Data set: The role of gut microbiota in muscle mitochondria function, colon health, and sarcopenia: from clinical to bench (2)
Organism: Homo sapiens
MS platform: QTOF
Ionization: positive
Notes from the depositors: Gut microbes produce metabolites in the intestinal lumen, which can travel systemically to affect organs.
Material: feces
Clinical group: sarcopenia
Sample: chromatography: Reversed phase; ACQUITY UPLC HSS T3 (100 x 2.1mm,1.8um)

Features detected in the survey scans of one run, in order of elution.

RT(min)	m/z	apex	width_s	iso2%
4.50	282.138	7.4e2	4	-
4.50	306.264	4.7e2	3	-
4.51	577.366	6.8e2	2	-
4.51	333.180	6.7e2	7	-
4.51	175.028	2.9e2	7	-
4.52	146.060	9.4e2	3	-
4.52	804.485	8.1e2	3	-
4.52	507.234	7.4e2	3	-
4.52	806.963	5.9e2	4	-
4.52	534.244	5.8e2	3	-
4.52	521.248	4.8e2	3	-
4.52	579.844	4.1e2	2	-
4.52	102.969	3.7e2	7	-
4.52	593.329	3.0e2	3	-
4.52	535.244	4.1e2	2	-
4.52	87.044	4.0e2	9	-
4.52	197.117	3.7e2	3	-
4.52	159.992	3.5e2	5	-
4.52	226.107	2.8e2	4	-
4.53	607.311	1.7e3	5	-
4.53	256.964	1.4e3	10	-
4.53	491.260	1.2e3	3	-
4.53	235.132	5.1e2	10	-
4.53	95.049	3.8e2	8	-
4.53	221.115	3.7e2	11	-
4.53	337.162	3.5e2	6	-
4.53	277.140	3.4e2	9	-
4.53	309.167	3.2e2	8	-
4.53	281.135	2.9e2	4	-
4.53	127.075	2.7e2	4	-
4.54	489.244	7.5e2	3	-
4.54	227.127	5.8e2	8	-
4.54	211.133	4.8e2	12	-
4.54	279.158	3.7e2	9	-
4.54	293.136	3.6e2	10	-
4.54	241.144	3.4e2	2	-
4.54	323.184	3.2e2	7	-
4.54	338.967	3.2e2	6	-
4.54	332.206	3.2e2	7	-
4.55	826.498	5.3e2	4	-
4.55	367.209	5.3e2	4	-
4.55	828.977	3.9e2	4	-
4.55	262.981	3.7e2	7	-
4.55	199.133	3.0e2	4	-
4.55	100.076	2.5e2	3	-
4.55	400.076	2.3e2	2	-
4.56	407.180	7.6e2	2	-
4.56	418.212	6.8e2	8	-
4.56	309.205	5.7e2	11	-
4.56	599.379	4.4e2	2	-
4.56	81.070	4.1e2	9	-
4.56	601.856	3.6e2	2	-
4.57	214.108	7.8e2	5	-
4.57	639.300	6.0e2	5	-
4.57	448.222	4.0e2	3	-
4.57	719.323	1.7e3	2	-
4.57	373.173	1.0e3	6	-
4.57	697.342	8.9e2	3	-
4.57	221.132	8.8e2	2	-
4.57	721.338	6.4e2	2	-
4.57	362.114	5.8e2	2	-
4.57	164.070	4.0e2	4	-
4.57	850.989	3.2e2	2	-
4.58	317.150	4.5e2	4	-
4.58	355.126	3.5e2	2	-
4.59	387.127	9.1e2	5	-
4.59	92.050	7.1e2	5	-
4.59	301.118	5.1e2	2	-
4.59	138.055	4.2e2	2	-
4.60	216.033	1.7e3	4	-
4.60	429.067	1.7e3	6	-
4.60	175.006	1.1e3	4	-
4.60	184.043	7.4e2	5	-
4.60	152.071	6.8e2	4	-
4.60	337.133	3.8e2	3	-
4.60	233.048	3.7e2	3	-
4.61	357.117	1.8e3	3	-
4.61	194.081	1.1e3	3	-
4.61	166.087	1.0e3	3	-
4.61	301.154	9.3e2	3	-
4.61	235.027	9.1e2	4	-
4.61	675.275	6.9e2	2	-
4.61	363.129	6.6e2	2	-
4.61	333.041	6.2e2	3	-
4.61	245.115	3.7e2	5	-
4.62	257.010	7.0e2	4	-
4.62	148.076	4.6e2	2	-
4.62	273.160	4.0e2	2	-
4.62	151.096	5.8e2	5	-
4.64	202.126	7.8e2	2	-
4.64	643.406	4.1e2	2	-
4.64	350.268	3.9e2	4	-
4.64	224.186	3.0e2	3	-
4.65	300.217	1.4e3	3	-
4.65	468.163	1.0e3	3	-
4.65	623.342	7.8e2	3	-
4.65	235.132	4.2e2	4	-
4.65	369.202	3.5e2	2	-
4.66	484.137	8.4e2	3	-
4.66	227.126	3.4e2	3	-
4.67	299.164	1.6e3	3	-
4.67	213.128	1.5e3	3	-
4.67	451.269	1.3e3	3	-
4.67	335.159	1.1e3	3	-
4.67	239.143	6.8e2	2	-
4.67	281.153	5.7e2	2	-
4.67	301.118	4.9e2	2	-
4.67	87.044	3.2e2	3	-
4.67	303.134	1.3e3	7	-
4.67	357.141	9.9e2	3	-
4.67	489.245	3.9e2	2	-
4.67	338.968	3.1e2	3	-
4.67	81.070	2.7e2	3	-
4.68	205.060	1.4e3	2	-
4.68	237.148	5.3e2	7	-
4.68	175.028	3.5e2	4	-
4.68	114.948	3.3e2	11	-
4.68	241.144	3.1e2	3	-
4.69	338.117	1.6e3	3	-
4.69	183.078	1.6e3	3	-
4.69	155.047	7.0e2	3	-
4.69	127.015	5.4e2	2	-
4.69	589.299	4.0e2	2	-
4.70	360.098	6.1e2	3	-
4.72	315.136	5.9e2	5	-
4.72	629.266	1.2e3	6	-
4.72	631.279	4.9e2	7	-
4.72	635.279	3.1e2	4	-
4.74	637.321	1.5e3	2	-
4.74	336.253	7.4e2	4	-
4.74	194.081	7.1e2	3	-
4.74	931.453	7.0e2	2	-
4.74	911.486	7.0e2	2	-
4.74	166.087	6.0e2	3	-
4.74	675.289	4.1e2	2	-
4.75	357.117	9.2e2	4	-
4.75	301.154	6.4e2	3	-
4.79	173.961	4.2e2	7	-
4.80	343.163	1.1e3	3	-
4.80	276.171	5.5e2	4	-
4.81	327.075	4.5e2	2	-
4.81	126.091	4.0e2	3	-
4.82	701.237	1.5e3	2	-
4.82	378.088	1.3e3	3	-
4.82	181.123	4.6e2	11	-
4.83	643.308	5.6e2	5	-
4.84	444.295	4.4e2	5	-
4.84	266.102	4.3e2	2	-
4.84	589.300	3.7e2	8	-
4.84	645.323	2.8e2	2	-
4.85	312.217	1.6e3	3	-
4.85	391.284	1.5e3	3	-
4.85	373.273	1.4e3	3	-
4.85	355.262	6.0e2	2	-
4.85	211.169	4.2e2	6	-
4.85	307.189	4.0e2	6	-
4.85	347.182	3.9e2	6	-
4.86	607.311	1.1e3	6	-
4.86	237.149	4.8e2	11	-
4.86	253.142	3.6e2	7	-
4.86	295.151	3.1e2	7	-
4.86	102.969	3.1e2	5	-
4.86	267.157	2.8e2	4	-
4.86	225.148	3.9e2	4	-
4.86	81.070	3.5e2	8	-
4.86	281.174	2.9e2	3	-
4.87	224.092	1.8e3	3	-
4.87	371.157	9.5e2	2	-
4.88	349.175	1.3e3	3	-
4.88	211.133	4.2e2	3	-
4.88	251.163	3.6e2	7	-
4.88	255.159	3.3e2	5	-
4.88	95.085	3.0e2	4	-
4.88	239.163	2.6e2	4	-
4.89	335.196	7.6e2	2	-
4.89	87.044	4.8e2	10	-
4.90	367.208	6.7e2	3	-
4.90	349.198	4.8e2	23	-
4.90	99.980	4.2e2	26	-
4.90	323.183	3.2e2	5	-
4.90	365.193	2.6e2	4	-
4.91	429.066	4.6e2	4	-
4.91	213.149	3.6e2	5	-
4.91	100.076	3.0e2	6	-
4.91	261.101	2.8e2	5	-
4.91	210.112	1.6e3	3	-
4.91	209.105	8.6e2	2	-
4.91	416.072	8.1e2	2	-
4.91	373.173	6.6e2	3	-
4.92	701.238	1.6e3	2	-
4.92	355.163	1.6e3	2	-
4.92	378.088	1.0e3	2	-
4.92	301.154	6.9e2	2	-
4.92	403.161	5.6e2	2	-
4.93	336.253	1.5e3	6	-
4.95	108.045	1.1e3	5	-
4.96	170.027	1.5e3	5	-
4.96	138.055	1.0e3	5	-
4.96	185.052	6.5e2	5	-
4.96	216.016	3.4e2	2	-
